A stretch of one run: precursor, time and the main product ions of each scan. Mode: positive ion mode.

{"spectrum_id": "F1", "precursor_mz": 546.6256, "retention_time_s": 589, "data": {"198.0848": 198, "216.1656": 66, "272.1473": 184, "273.0621": 22, "282.2207": 30, "290.1407": 999, "291.1407": 201, "300.2390": 67, "483.1689": 28, "510.4389": 123, "511.3294": 48, "528.3994": 279, "529.4091": 84}}

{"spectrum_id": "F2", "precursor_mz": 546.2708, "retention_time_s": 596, "data": {"198.0601": 265, "216.1670": 241, "290.1662": 967, "421.2750": 239, "422.3205": 543, "423.3600": 418, "483.2072": 244, "508.3050": 541, "509.2370": 775, "510.3281": 357, "526.3821": 974, "527.2357": 999, "528.4012": 727, "529.3870": 613}}

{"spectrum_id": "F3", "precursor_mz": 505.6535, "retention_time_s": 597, "data": {"299.1261": 262, "348.0528": 68, "349.1166": 627, "350.0661": 99, "419.3344": 83, "421.2982": 59, "459.2623": 127, "460.2979": 95, "463.3663": 104, "486.2688": 167, "487.2298": 94, "488.2556": 93, "489.2066": 999, "490.1504": 190}}

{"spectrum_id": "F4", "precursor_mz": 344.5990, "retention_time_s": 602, "data": {"102.1118": 540, "103.1316": 22, "120.1035": 825, "121.1150": 24, "282.3004": 54, "298.3291": 28, "300.3431": 999, "301.3243": 181}}

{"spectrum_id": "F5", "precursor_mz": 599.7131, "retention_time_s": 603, "data": {"455.3925": 133, "484.4595": 138, "490.1490": 190, "509.0474": 193, "537.2281": 119, "555.2361": 349, "565.5344": 136, "567.2719": 138, "580.2340": 305, "581.2375": 135, "582.1063": 265, "582.4430": 999, "583.3954": 754, "584.3909": 279}}

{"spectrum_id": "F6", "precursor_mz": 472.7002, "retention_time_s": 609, "data": {"198.1115": 212, "199.1288": 39, "216.1380": 999, "217.1330": 129, "282.3047": 49, "300.2673": 83, "436.3002": 47, "437.3953": 26, "454.4102": 444, "455.3683": 84}}

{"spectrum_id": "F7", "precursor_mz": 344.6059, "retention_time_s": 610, "data": {"102.0932": 501, "120.1238": 999, "151.1433": 46, "153.9926": 56, "184.1469": 37, "186.1780": 39, "205.0531": 49, "240.2375": 398, "241.2093": 45, "268.2409": 43, "281.1155": 42, "299.1782": 36, "319.2722": 42, "326.1531": 127}}

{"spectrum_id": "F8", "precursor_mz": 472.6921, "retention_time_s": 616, "data": {"198.1079": 316, "203.0545": 30, "216.1423": 999, "217.0994": 84, "218.1640": 27, "282.3008": 68, "300.2169": 123, "359.1488": 36, "411.2716": 32, "436.3549": 54, "453.1227": 26, "453.3154": 27, "454.3768": 578, "455.3773": 155}}

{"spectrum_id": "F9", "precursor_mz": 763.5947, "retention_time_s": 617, "data": {"423.1874": 68, "441.2315": 170, "465.1271": 81, "477.1964": 67, "491.1332": 105, "495.2356": 71, "519.2008": 69, "545.1656": 109, "563.2025": 136, "665.2388": 119, "691.2333": 373, "692.2185": 157, "719.3279": 999, "720.3079": 351}}

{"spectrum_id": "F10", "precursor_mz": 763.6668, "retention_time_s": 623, "data": {"441.2234": 201, "452.3257": 207, "465.2964": 127, "545.1404": 131, "665.2507": 155, "691.1929": 437, "700.1937": 143, "719.2583": 999, "720.2661": 455, "721.2915": 156, "744.2907": 227, "745.3913": 133, "746.4043": 190, "761.5327": 122}}

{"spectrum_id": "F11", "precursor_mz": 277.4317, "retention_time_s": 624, "data": {"109.1007": 299, "121.1298": 282, "133.1071": 319, "135.0837": 539, "147.1158": 351, "161.0923": 340, "165.0926": 490, "171.1140": 327, "175.1237": 430, "179.0611": 489, "217.1614": 270, "231.1735": 474, "241.1702": 555, "259.1940": 999}}

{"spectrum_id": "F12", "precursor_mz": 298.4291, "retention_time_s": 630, "data": {"131.8229": 192, "158.1792": 829, "174.0574": 239, "192.8654": 146, "220.1628": 239, "227.2720": 145, "253.0849": 167, "261.0223": 319, "263.2407": 142, "278.1306": 925, "279.0161": 374, "279.2975": 999, "281.1778": 433, "291.0230": 577}}

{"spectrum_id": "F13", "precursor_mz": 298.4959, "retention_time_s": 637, "data": {"139.1159": 128, "163.1366": 140, "195.0456": 132, "214.2406": 167, "219.0663": 499, "223.0845": 167, "243.0060": 200, "261.1371": 304, "278.7068": 142, "279.2358": 999, "280.1517": 426, "280.8981": 145, "282.7317": 161, "288.7348": 147}}

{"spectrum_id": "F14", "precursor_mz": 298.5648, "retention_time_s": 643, "data": {"158.4904": 573, "161.9906": 748, "268.5219": 999}}

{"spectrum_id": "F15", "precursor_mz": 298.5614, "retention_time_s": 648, "data": {"109.1098": 53, "147.0845": 85, "149.0845": 46, "163.2089": 69, "164.0527": 26, "191.0217": 47, "243.0533": 45, "243.2433": 90, "259.1782": 135, "261.1218": 219, "262.0799": 156, "278.8972": 73, "279.1920": 999, "280.2048": 546}}

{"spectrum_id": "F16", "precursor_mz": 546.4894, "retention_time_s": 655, "data": {"255.1590": 180, "335.1524": 64, "403.2521": 78, "404.1943": 51, "483.1750": 70, "499.2539": 94, "510.2375": 126, "511.2540": 114, "512.2122": 61, "526.2172": 131, "527.2155": 195, "528.2477": 212, "529.2455": 999, "530.2253": 283}}

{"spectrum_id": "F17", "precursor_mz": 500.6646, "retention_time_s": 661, "data": {"216.1173": 55, "236.1174": 53, "359.0987": 64, "395.2536": 53, "419.2111": 999, "420.2379": 271, "421.2153": 441, "422.2387": 127, "439.2459": 29, "481.3168": 32, "482.3654": 595, "483.3163": 191, "484.3290": 51, "485.3039": 247}}

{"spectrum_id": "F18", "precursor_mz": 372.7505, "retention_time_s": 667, "data": {"120.1069": 149, "249.0634": 36, "268.2039": 138, "282.1781": 33, "283.2816": 30, "313.1805": 39, "317.2055": 37, "326.3900": 79, "328.3271": 194, "329.3275": 36, "335.2165": 126, "353.2637": 999, "354.3130": 270, "355.2245": 52}}

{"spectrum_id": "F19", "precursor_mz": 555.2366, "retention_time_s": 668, "data": {"278.1589": 37, "371.1735": 149, "377.7096": 55, "393.2638": 42, "429.3502": 999, "430.3123": 296, "449.1450": 37, "505.1704": 37, "508.1519": 64, "511.2493": 34, "536.1937": 45, "537.2839": 65, "538.2917": 99, "539.2078": 41}}

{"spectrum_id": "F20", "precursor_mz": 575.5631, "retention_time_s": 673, "data": {"455.2985": 999, "456.3086": 241, "457.3812": 46, "471.2849": 37, "495.3226": 301, "496.2591": 49, "556.2772": 20}}

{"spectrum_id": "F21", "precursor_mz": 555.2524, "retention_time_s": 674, "data": {"257.2345": 200, "301.1907": 118, "371.2088": 529, "429.2538": 819, "474.3546": 219, "493.1518": 239, "509.3076": 151, "510.4029": 145, "534.5751": 122, "535.2814": 167, "536.4214": 491, "537.3024": 436, "538.3356": 241, "539.2991": 999}}

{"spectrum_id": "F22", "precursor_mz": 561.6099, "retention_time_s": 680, "data": {"176.8345": 372, "331.2721": 505, "348.7722": 424, "369.1184": 403, "393.1539": 350, "437.6785": 482, "480.2719": 430, "496.1780": 445, "497.8050": 421, "515.2698": 485, "522.8680": 390, "542.1699": 463, "543.1412": 999, "544.1898": 623}}

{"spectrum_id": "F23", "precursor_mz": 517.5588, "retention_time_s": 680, "data": {"334.1177": 295, "405.1474": 201, "417.1404": 194, "436.2651": 180, "456.0218": 185, "471.1491": 228, "472.3099": 565, "473.2512": 195, "498.2651": 999, "499.1331": 211, "499.4546": 469, "500.2256": 209, "501.2875": 360, "515.4593": 173}}

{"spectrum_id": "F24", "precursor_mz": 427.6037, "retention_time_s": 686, "data": {"147.0982": 171, "175.0792": 172, "249.1045": 136, "267.1309": 150, "285.1273": 303, "297.2395": 185, "299.2457": 151, "303.1634": 381, "307.2687": 138, "339.1897": 182, "381.2647": 188, "391.3479": 280, "409.3026": 999, "410.3239": 384}}

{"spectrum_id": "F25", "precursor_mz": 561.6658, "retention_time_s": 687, "data": {"283.0070": 515, "285.1380": 205, "329.2232": 220, "375.2492": 220, "393.2926": 437, "470.3211": 206, "501.2418": 236, "515.0543": 291, "516.1726": 396, "526.1775": 206, "542.4188": 746, "543.2957": 999, "544.2489": 819, "545.1879": 282}}

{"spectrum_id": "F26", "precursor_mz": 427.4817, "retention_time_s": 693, "data": {"255.0926": 120, "283.1522": 177, "285.1506": 233, "301.1886": 245, "302.1366": 206, "303.2111": 179, "311.2902": 166, "339.2613": 155, "381.2914": 222, "391.2922": 250, "407.2181": 169, "408.2678": 287, "409.3009": 999, "410.2981": 361}}

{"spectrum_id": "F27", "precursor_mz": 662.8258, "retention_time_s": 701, "data": {"218.0698": 86, "305.0670": 32, "336.1389": 698, "337.1735": 165, "338.1573": 26, "354.1217": 56, "449.2391": 234, "450.1320": 72, "467.2325": 28, "481.2861": 49, "549.2682": 999, "550.2348": 274, "551.2638": 44, "590.3340": 32}}

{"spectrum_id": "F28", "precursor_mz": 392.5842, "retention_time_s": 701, "data": {"130.0515": 617, "135.1555": 327, "143.0583": 332, "144.0950": 460, "159.0816": 503, "172.1132": 999, "173.0776": 424, "174.0894": 987, "175.0959": 358, "249.0565": 333, "266.1268": 481, "267.1412": 331, "268.2477": 538, "364.2539": 390}}

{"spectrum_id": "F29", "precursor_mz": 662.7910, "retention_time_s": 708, "data": {"218.0719": 193, "336.1054": 790, "337.1324": 111, "449.2570": 318, "450.1288": 85, "481.2156": 94, "543.3564": 304, "549.2593": 999, "550.2311": 178, "551.2725": 176, "607.2403": 84, "644.2601": 90, "645.2699": 84, "646.2443": 108}}

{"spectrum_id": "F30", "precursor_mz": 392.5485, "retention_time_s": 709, "data": {"173.1193": 226, "215.2087": 179, "249.0697": 228, "265.1069": 291, "267.1442": 690, "279.1355": 200, "291.1623": 187, "303.1679": 286, "321.1830": 436, "322.2133": 323, "335.1624": 288, "373.2940": 999, "374.2668": 214, "375.3054": 401}}

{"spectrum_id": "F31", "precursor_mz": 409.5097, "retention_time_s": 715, "data": {"239.1463": 94, "267.1305": 479, "268.0980": 135, "283.1464": 92, "285.1315": 188, "321.2010": 108, "339.2058": 125, "363.2479": 150, "367.3305": 94, "373.2462": 152, "381.2874": 214, "391.2632": 999, "392.2840": 199, "393.2540": 82}}

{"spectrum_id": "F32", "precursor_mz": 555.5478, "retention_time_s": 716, "data": {"177.1012": 180, "378.2723": 193, "427.2267": 237, "429.2976": 320, "495.3109": 199, "496.2858": 999, "497.3344": 226, "508.9270": 173, "511.2672": 302, "536.0875": 155, "536.3906": 189, "537.2822": 637, "538.3578": 819, "539.3289": 428}}

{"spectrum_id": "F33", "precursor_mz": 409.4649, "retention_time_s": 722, "data": {"211.1307": 94, "213.0693": 159, "267.1110": 999, "268.1943": 541, "283.1954": 134, "285.1499": 212, "321.1930": 126, "325.2297": 188, "339.1321": 167, "363.4158": 104, "380.1808": 94, "390.2143": 198, "391.2396": 968, "392.2519": 187}}

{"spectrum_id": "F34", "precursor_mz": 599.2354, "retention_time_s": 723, "data": {"377.3634": 518, "458.1541": 391, "463.4469": 657, "512.2531": 461, "554.1989": 481, "555.1526": 921, "579.3746": 740, "580.0819": 394, "580.4070": 967, "581.1022": 857, "581.4100": 999, "582.1119": 779, "582.3219": 635, "583.3243": 468}}

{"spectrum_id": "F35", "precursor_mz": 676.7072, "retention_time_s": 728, "data": {"218.1273": 185, "232.1137": 107, "336.1367": 987, "337.1971": 135, "350.1917": 383, "351.1236": 92, "354.1339": 90, "449.3126": 210, "463.2441": 269, "464.2596": 73, "549.2671": 587, "550.2950": 198, "563.2632": 999, "564.2695": 321}}

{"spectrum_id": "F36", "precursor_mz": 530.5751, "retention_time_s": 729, "data": {"255.1770": 87, "281.1752": 93, "295.2079": 116, "305.1415": 128, "323.2164": 353, "407.2733": 69, "422.2146": 67, "462.2251": 999, "463.2270": 328, "494.2493": 67, "495.2057": 103, "512.2687": 749, "513.2189": 508, "514.2540": 129}}

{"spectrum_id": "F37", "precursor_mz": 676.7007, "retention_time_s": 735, "data": {"218.0625": 137, "336.1763": 766, "337.2559": 107, "350.1531": 408, "351.1663": 129, "449.1943": 182, "463.1816": 267, "481.2274": 157, "549.2468": 490, "550.2258": 132, "557.3457": 212, "563.2782": 999, "564.2686": 189, "658.2818": 114}}

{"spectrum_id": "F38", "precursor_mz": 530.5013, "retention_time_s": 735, "data": {"281.2018": 134, "295.2084": 198, "305.1974": 131, "323.2259": 459, "411.3367": 113, "422.2789": 145, "462.2137": 999, "463.1940": 265, "483.1635": 130, "495.2780": 121, "511.2583": 134, "512.2229": 953, "513.2336": 546, "514.2250": 195}}

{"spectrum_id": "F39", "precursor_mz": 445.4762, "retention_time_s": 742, "data": {"193.1160": 128, "257.1667": 107, "285.1250": 97, "303.1479": 123, "317.2033": 130, "365.2419": 67, "381.3174": 97, "383.2642": 98, "385.2506": 94, "391.2130": 59, "409.2837": 161, "410.2876": 60, "427.2882": 999, "428.2734": 355}}

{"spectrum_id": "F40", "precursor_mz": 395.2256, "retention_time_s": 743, "data": {"227.1016": 259, "249.1564": 172, "251.1218": 268, "267.1423": 372, "268.1901": 204, "269.1790": 368, "293.2158": 339, "295.1297": 266, "297.2256": 160, "307.3040": 189, "311.1619": 627, "312.2051": 177, "375.2872": 845, "377.2863": 999}}

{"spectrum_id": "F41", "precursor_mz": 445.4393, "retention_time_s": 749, "data": {"257.1652": 65, "275.2377": 68, "285.1734": 208, "303.2042": 323, "321.1369": 185, "365.2433": 79, "381.3113": 76, "383.2331": 63, "385.2357": 141, "399.2082": 112, "409.2450": 212, "426.3462": 209, "427.2740": 999, "428.2540": 151}}

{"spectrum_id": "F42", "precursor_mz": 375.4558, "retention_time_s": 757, "data": {"195.0992": 70, "207.0563": 70, "209.0753": 120, "211.0816": 78, "221.1202": 101, "223.1651": 166, "235.0906": 100, "249.1164": 999, "250.1109": 375, "251.1439": 651, "263.0911": 82, "277.1215": 210, "291.1750": 102, "305.1629": 91}}

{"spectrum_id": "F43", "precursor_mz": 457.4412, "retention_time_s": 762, "data": {"200.1561": 283, "282.9909": 144, "351.2121": 155, "376.2297": 390, "386.1473": 242, "393.3510": 303, "401.1429": 153, "413.3025": 193, "421.2707": 500, "437.2360": 169, "437.4723": 141, "438.2697": 360, "439.2794": 999, "441.3525": 245}}

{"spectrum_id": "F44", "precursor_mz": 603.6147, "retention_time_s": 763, "data": {"269.1122": 82, "313.1389": 229, "349.1414": 166, "365.2037": 75, "515.3118": 515, "516.3060": 227, "541.2311": 294, "542.2784": 98, "543.2903": 53, "559.2448": 999, "560.2585": 296, "561.2466": 97, "585.2120": 242, "586.0919": 73}}

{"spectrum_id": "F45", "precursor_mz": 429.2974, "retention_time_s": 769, "data": {"257.1486": 66, "269.1653": 48, "283.2020": 81, "285.1749": 47, "287.1883": 88, "295.2036": 53, "315.1956": 80, "365.3281": 100, "383.2946": 305, "384.3593": 68, "393.2677": 443, "394.3234": 114, "411.2990": 999, "412.2858": 228}}

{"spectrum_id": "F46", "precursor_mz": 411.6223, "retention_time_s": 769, "data": {"239.1395": 76, "267.1593": 93, "269.1715": 98, "283.2424": 75, "285.1687": 127, "287.1275": 80, "309.2101": 118, "323.2087": 97, "365.2649": 148, "375.2661": 158, "383.3120": 290, "384.2848": 92, "393.2748": 999, "394.2850": 269}}

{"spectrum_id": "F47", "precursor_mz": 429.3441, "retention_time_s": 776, "data": {"285.1581": 379, "286.1742": 89, "287.1087": 71, "303.1626": 72, "311.2915": 72, "365.2939": 67, "381.3285": 82, "383.2874": 190, "391.2563": 77, "393.3087": 228, "409.2754": 999, "410.2606": 411, "411.2911": 527, "412.2875": 73}}

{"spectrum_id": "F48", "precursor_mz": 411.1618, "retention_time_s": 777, "data": {"229.1591": 212, "249.1256": 217, "265.1010": 220, "267.1825": 794, "283.1760": 465, "284.1273": 926, "285.1299": 999, "286.1806": 183, "339.2411": 183, "351.2727": 220, "391.2533": 760, "392.2640": 379, "393.2966": 916, "394.2759": 194}}

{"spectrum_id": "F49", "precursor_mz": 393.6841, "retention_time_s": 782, "data": {"227.1224": 82, "249.1621": 166, "251.1228": 89, "267.1766": 343, "268.1659": 96, "269.1949": 114, "281.1993": 75, "291.1847": 157, "305.1740": 79, "309.1762": 143, "323.1807": 100, "375.2612": 999, "376.2916": 190, "377.2406": 73}}

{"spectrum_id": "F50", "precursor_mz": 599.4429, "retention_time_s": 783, "data": {"327.1885": 274, "371.1961": 327, "465.3890": 275, "485.3121": 481, "535.0627": 247, "537.3406": 381, "539.3645": 317, "555.1851": 823, "557.0934": 265, "563.3882": 290, "579.2201": 533, "580.1175": 323, "581.2339": 999, "582.4263": 757}}

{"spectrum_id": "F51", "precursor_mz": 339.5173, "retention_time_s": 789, "data": {"149.1164": 76, "157.0518": 55, "177.1089": 55, "195.2013": 60, "213.1506": 66, "223.1360": 46, "227.1619": 81, "241.0647": 49, "255.2327": 67, "269.2541": 72, "303.2891": 408, "304.2617": 46, "321.2777": 999, "322.2714": 202}}

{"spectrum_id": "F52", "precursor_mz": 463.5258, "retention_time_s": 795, "data": {"166.9010": 27, "249.0183": 97, "315.2134": 34, "337.1147": 48, "355.1832": 999, "356.2214": 235, "357.1263": 44, "363.1300": 26, "409.4258": 38, "418.3159": 30, "433.6786": 35, "441.4024": 43, "444.2787": 33, "445.2663": 115}}

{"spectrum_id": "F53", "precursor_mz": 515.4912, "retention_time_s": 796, "data": {"347.1934": 24, "391.2461": 22, "395.2912": 999, "396.2827": 216, "397.3073": 51, "411.3197": 21, "435.3210": 236, "436.2684": 52, "479.1839": 21}}

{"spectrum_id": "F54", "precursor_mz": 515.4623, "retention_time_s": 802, "data": {"142.8881": 36, "221.1787": 33, "256.2782": 45, "257.1608": 40, "283.2638": 70, "284.3028": 66, "312.2855": 32, "395.3232": 999, "396.3293": 212, "411.2461": 40, "435.2987": 526, "436.3379": 101, "497.2100": 62, "498.4557": 48}}

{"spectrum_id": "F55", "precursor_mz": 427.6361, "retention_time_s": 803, "data": {"267.1234": 126, "285.1196": 126, "299.0966": 52, "301.1458": 59, "303.1547": 83, "309.2267": 54, "313.3279": 160, "339.1683": 59, "363.2570": 62, "381.2820": 166, "391.2297": 77, "409.2739": 999, "410.3000": 219, "411.2523": 60}}

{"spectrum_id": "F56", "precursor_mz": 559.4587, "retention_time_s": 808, "data": {"239.0651": 26, "399.3030": 22, "439.3539": 999, "440.3227": 224, "441.3086": 38, "455.3323": 54, "471.1514": 25, "479.3201": 266, "480.2550": 63, "480.4493": 20}}

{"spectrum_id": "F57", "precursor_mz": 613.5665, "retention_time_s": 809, "data": {"255.1956": 114, "313.0815": 172, "314.0046": 79, "331.1196": 459, "393.2378": 88, "499.3760": 104, "533.2133": 120, "535.2592": 999, "555.2712": 161, "576.2828": 105, "594.3477": 175, "595.3523": 280, "596.2502": 177, "597.3575": 101}}

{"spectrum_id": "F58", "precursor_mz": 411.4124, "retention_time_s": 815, "data": {"199.0862": 240, "253.1958": 226, "267.1339": 690, "268.0900": 227, "269.1400": 377, "285.1475": 829, "287.2020": 958, "315.1404": 422, "316.1833": 240, "327.2047": 230, "341.1843": 375, "375.2947": 443, "393.2686": 999, "394.3015": 300}}

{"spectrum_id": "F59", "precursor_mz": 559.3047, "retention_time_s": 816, "data": {"287.0974": 168, "375.2855": 147, "439.2957": 898, "440.3558": 230, "479.3564": 999, "480.3105": 203, "515.2278": 107, "523.2500": 137, "539.4377": 138, "540.3103": 226, "541.1771": 189, "542.2065": 133, "543.3324": 119, "557.3074": 614}}

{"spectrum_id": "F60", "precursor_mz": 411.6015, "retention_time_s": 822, "data": {"147.1369": 148, "173.0938": 193, "191.1063": 224, "213.1063": 143, "251.1660": 144, "267.1537": 148, "269.1360": 468, "285.1623": 397, "287.2250": 270, "341.1968": 242, "353.2308": 999, "354.2869": 270, "393.2614": 512, "395.3096": 176}}

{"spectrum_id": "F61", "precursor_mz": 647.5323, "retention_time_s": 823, "data": {"265.0770": 24, "441.3786": 33, "527.3663": 999, "528.3668": 300, "529.2882": 47, "567.3290": 108, "568.3974": 27, "591.2965": 20}}

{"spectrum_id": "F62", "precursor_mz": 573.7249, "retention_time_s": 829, "data": {"291.9905": 275, "295.2703": 369, "349.2346": 573, "395.1476": 312, "424.2720": 306, "447.3344": 598, "461.3014": 458, "473.2093": 534, "513.2253": 999, "523.2719": 281, "528.3094": 297, "529.3347": 917, "535.4164": 503, "556.2922": 337}}

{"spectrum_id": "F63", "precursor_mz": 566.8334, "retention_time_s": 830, "data": {"313.1940": 66, "327.1627": 189, "341.2764": 55, "357.1262": 55, "387.2669": 147, "388.2570": 40, "437.2835": 91, "507.2872": 77, "511.4155": 157, "521.3286": 53, "547.4622": 45, "549.3525": 62, "550.5272": 62, "551.3564": 999}}

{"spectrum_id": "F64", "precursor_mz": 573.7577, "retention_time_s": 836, "data": {"175.1438": 245, "247.1155": 234, "277.2202": 265, "321.2034": 289, "352.1030": 240, "460.2441": 317, "531.4074": 309, "535.3658": 999, "536.2980": 634, "539.3472": 259, "554.2766": 622, "555.3440": 743, "556.3529": 278, "557.3896": 724}}

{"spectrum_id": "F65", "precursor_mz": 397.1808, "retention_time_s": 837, "data": {"241.1761": 127, "251.1439": 274, "269.1679": 402, "270.1612": 235, "271.2048": 201, "293.2031": 419, "297.1585": 114, "307.1404": 253, "311.1804": 809, "312.1175": 188, "325.2226": 191, "337.3143": 115, "377.2856": 999, "378.3092": 323}}

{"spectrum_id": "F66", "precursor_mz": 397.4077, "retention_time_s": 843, "data": {"241.1603": 163, "251.1465": 165, "253.1488": 161, "269.1810": 317, "271.1769": 278, "283.1166": 175, "293.1705": 296, "297.2339": 217, "307.2254": 177, "311.1892": 858, "312.2870": 295, "313.2013": 166, "377.3008": 999, "378.2827": 409}}

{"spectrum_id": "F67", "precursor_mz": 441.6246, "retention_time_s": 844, "data": {"189.1736": 355, "235.0869": 237, "243.1608": 213, "285.1405": 294, "315.2235": 288, "331.1971": 412, "332.1701": 224, "345.2310": 877, "395.2604": 220, "405.3069": 228, "410.2946": 287, "422.5007": 224, "423.2916": 999, "424.3837": 275}}

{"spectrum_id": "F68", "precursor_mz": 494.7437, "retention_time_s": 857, "data": {"242.2620": 104, "270.3195": 999, "271.2838": 155, "283.1013": 136, "298.3678": 98, "325.1143": 85, "381.1394": 94, "382.1990": 87, "421.2300": 89, "433.3690": 87, "468.3026": 139, "475.2298": 89, "476.3465": 153, "478.4694": 127}}

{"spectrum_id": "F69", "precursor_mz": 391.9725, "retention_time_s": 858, "data": {"113.0686": 61, "148.9863": 999, "150.0118": 112, "167.0022": 220, "260.9806": 31, "267.0807": 34, "268.1509": 24, "278.7690": 137, "279.0815": 299, "280.1049": 71, "281.1314": 37, "291.2468": 32, "323.1390": 22, "375.2716": 128}}

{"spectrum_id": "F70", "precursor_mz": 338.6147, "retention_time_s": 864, "data": {"109.1429": 62, "121.1562": 63, "123.1132": 57, "149.1513": 104, "163.1230": 110, "177.1877": 81, "205.1357": 69, "212.1708": 72, "226.1717": 56, "254.1542": 53, "303.2844": 803, "304.2996": 233, "321.2908": 999, "322.2763": 212}}

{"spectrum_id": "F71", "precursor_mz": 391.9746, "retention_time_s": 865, "data": {"149.0054": 898, "166.9677": 164, "239.1517": 112, "253.1906": 80, "261.1207": 81, "265.1923": 108, "267.1345": 262, "268.1429": 999, "269.1582": 235, "279.0394": 436, "333.2438": 87, "373.2581": 135, "374.2650": 94, "375.2066": 263}}

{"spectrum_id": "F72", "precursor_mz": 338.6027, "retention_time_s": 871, "data": {"109.1268": 79, "121.1538": 63, "123.1131": 46, "135.1231": 86, "149.1729": 132, "163.1302": 66, "170.1608": 49, "177.1117": 57, "191.1392": 75, "240.2340": 54, "303.3053": 999, "304.3257": 234, "321.3133": 931, "322.2628": 190}}

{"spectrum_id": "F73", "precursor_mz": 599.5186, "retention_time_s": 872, "data": {"271.1457": 115, "284.3301": 87, "311.2715": 78, "312.3187": 140, "313.1332": 441, "329.1531": 277, "341.3345": 170, "371.2249": 999, "372.1887": 215, "537.1606": 90, "555.2933": 118, "580.3510": 65, "582.3296": 66, "597.2876": 74}}

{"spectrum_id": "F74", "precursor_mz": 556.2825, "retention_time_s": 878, "data": {"298.2274": 61, "353.2295": 58, "354.2456": 38, "367.3286": 36, "385.2894": 999, "386.2853": 184, "408.2780": 176, "409.3479": 42, "426.3415": 92, "427.2926": 52, "520.3268": 96, "537.7355": 29, "538.3318": 194, "539.3332": 89}}

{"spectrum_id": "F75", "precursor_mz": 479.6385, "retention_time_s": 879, "data": {"180.8654": 69, "197.1188": 999, "197.8771": 66, "198.1902": 101, "239.1013": 95, "311.1783": 67, "319.1468": 87, "325.2092": 66, "337.1155": 92, "367.2697": 63, "420.4284": 69, "432.9466": 67, "435.1963": 108, "461.4075": 100}}

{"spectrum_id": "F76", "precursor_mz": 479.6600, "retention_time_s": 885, "data": {"197.0778": 999, "198.0376": 93, "227.0217": 77, "239.1399": 98, "331.3654": 82, "336.2243": 76, "351.2094": 68, "403.4000": 108, "421.4703": 121, "435.4200": 147, "458.2527": 84, "461.3208": 243, "463.0971": 77, "470.2719": 107}}

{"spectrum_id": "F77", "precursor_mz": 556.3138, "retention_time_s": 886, "data": {"313.1583": 150, "385.2342": 999, "386.2740": 321, "401.2562": 129, "408.2963": 242, "409.2749": 135, "426.3044": 238, "431.3028": 159, "440.3370": 209, "457.2533": 141, "511.1629": 187, "536.2878": 138, "538.3466": 665, "539.1917": 143}}

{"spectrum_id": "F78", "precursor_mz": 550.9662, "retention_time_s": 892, "data": {"283.1821": 58, "287.1064": 29, "296.3408": 60, "297.2110": 33, "298.3129": 999, "326.2631": 33, "331.1468": 33, "343.2603": 35, "439.3832": 41, "465.1556": 36, "533.2858": 243, "534.2030": 93, "535.3984": 651, "549.4294": 30}}

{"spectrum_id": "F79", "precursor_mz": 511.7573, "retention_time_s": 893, "data": {"197.1035": 174, "213.0433": 127, "255.1093": 999, "256.1102": 153, "283.2811": 55, "303.1597": 65, "327.1736": 44, "395.2243": 74, "491.3867": 36, "492.3804": 212, "493.3810": 121, "494.3238": 34, "495.2821": 81, "507.2298": 89}}

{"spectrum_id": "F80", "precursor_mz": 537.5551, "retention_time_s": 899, "data": {"197.0697": 122, "213.1002": 71, "255.1095": 999, "256.0824": 119, "281.0167": 21, "350.1616": 21, "425.2177": 31, "479.2408": 32, "491.3700": 35, "492.3759": 21}}

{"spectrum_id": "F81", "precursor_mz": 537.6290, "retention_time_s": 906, "data": {"183.1469": 32, "197.0527": 123, "197.2170": 38, "213.1287": 80, "255.0847": 999, "256.1325": 199, "271.1157": 26, "287.0891": 28, "367.1347": 29, "421.2712": 27, "476.3112": 28, "479.2652": 53, "490.8976": 26, "518.3520": 48}}

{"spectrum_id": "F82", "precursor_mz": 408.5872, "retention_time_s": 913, "data": {"226.1588": 266, "240.1179": 155, "268.1784": 265, "308.2310": 112, "322.2413": 104, "350.2247": 999, "351.2259": 290, "364.2645": 273, "365.2335": 134, "366.2892": 903, "367.3167": 266, "380.2900": 324, "390.2789": 252, "391.3236": 102}}

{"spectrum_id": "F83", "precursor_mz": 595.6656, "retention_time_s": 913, "data": {"213.0745": 87, "255.1181": 259, "256.1449": 40, "271.1062": 135, "272.1304": 29, "313.1497": 999, "314.1766": 139, "577.3466": 22}}

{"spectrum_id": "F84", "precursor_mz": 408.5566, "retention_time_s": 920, "data": {"226.1099": 343, "240.1248": 211, "268.1932": 282, "294.1293": 115, "350.2894": 959, "351.2466": 223, "363.2121": 225, "364.3251": 392, "365.2696": 169, "366.2895": 999, "367.2517": 226, "380.2805": 348, "390.3520": 426, "391.2593": 236}}

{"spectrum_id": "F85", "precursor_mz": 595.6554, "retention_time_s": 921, "data": {"213.0906": 62, "255.1118": 270, "271.1194": 153, "272.1108": 33, "313.1579": 999, "314.1665": 107, "469.2370": 47, "505.2697": 27, "506.3439": 39, "509.1656": 36, "511.2183": 28, "576.9912": 32, "577.2616": 94, "578.2915": 51}}

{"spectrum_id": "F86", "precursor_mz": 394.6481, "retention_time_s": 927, "data": {"134.0750": 999, "135.1384": 86, "252.1757": 21, "282.2240": 70, "308.2122": 21, "322.2166": 181, "323.2474": 281, "324.2589": 48}}

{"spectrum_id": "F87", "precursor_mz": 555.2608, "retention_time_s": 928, "data": {"221.9950": 315, "297.0627": 339, "405.3228": 238, "407.9445": 246, "435.4651": 245, "466.1478": 221, "467.2736": 217, "493.3480": 999, "495.3117": 320, "495.5444": 278, "509.4285": 208, "511.1758": 844, "512.2641": 220, "517.3459": 743}}

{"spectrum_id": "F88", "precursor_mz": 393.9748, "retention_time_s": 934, "data": {"199.1115": 57, "211.1539": 101, "213.1365": 44, "249.1818": 35, "251.1734": 58, "265.1747": 54, "267.1306": 156, "268.1400": 999, "269.1551": 350, "270.1540": 65, "309.2323": 61, "335.2357": 140, "336.2472": 39, "375.2764": 61}}

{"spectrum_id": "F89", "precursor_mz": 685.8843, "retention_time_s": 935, "data": {"515.3613": 509, "557.3003": 211, "599.2723": 187, "600.2308": 207, "610.3981": 243, "615.5549": 538, "616.5233": 305, "636.3235": 165, "643.3243": 386, "666.0720": 378, "666.3184": 303, "667.4743": 196, "668.3106": 175, "683.3728": 999}}

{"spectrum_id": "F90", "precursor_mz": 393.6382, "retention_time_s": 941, "data": {"134.1308": 124, "199.1434": 108, "211.0964": 97, "251.1126": 72, "267.1459": 247, "268.1198": 999, "269.1788": 434, "270.1827": 69, "291.1451": 71, "309.1779": 78, "323.2297": 83, "335.2159": 139, "336.2037": 68, "375.2673": 69}}

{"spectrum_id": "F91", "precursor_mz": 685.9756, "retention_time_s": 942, "data": {"372.2010": 127, "429.1498": 197, "515.3827": 125, "537.2121": 193, "599.2305": 999, "600.1958": 304, "613.3942": 167, "615.3339": 129, "616.4835": 196, "643.3177": 315, "668.3281": 130, "669.2650": 131, "683.4117": 387, "684.3181": 169}}

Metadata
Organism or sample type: Fungi
MS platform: amaZon X
Study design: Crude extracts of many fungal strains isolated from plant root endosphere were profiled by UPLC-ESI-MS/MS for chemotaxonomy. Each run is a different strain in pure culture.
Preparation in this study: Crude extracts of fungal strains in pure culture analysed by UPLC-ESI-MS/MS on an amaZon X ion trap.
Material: crude extract of pure fungal culture
Setting: root endosphere isolate
Method: UPLC-ESI-MS/MS, amaZon X
Dataset: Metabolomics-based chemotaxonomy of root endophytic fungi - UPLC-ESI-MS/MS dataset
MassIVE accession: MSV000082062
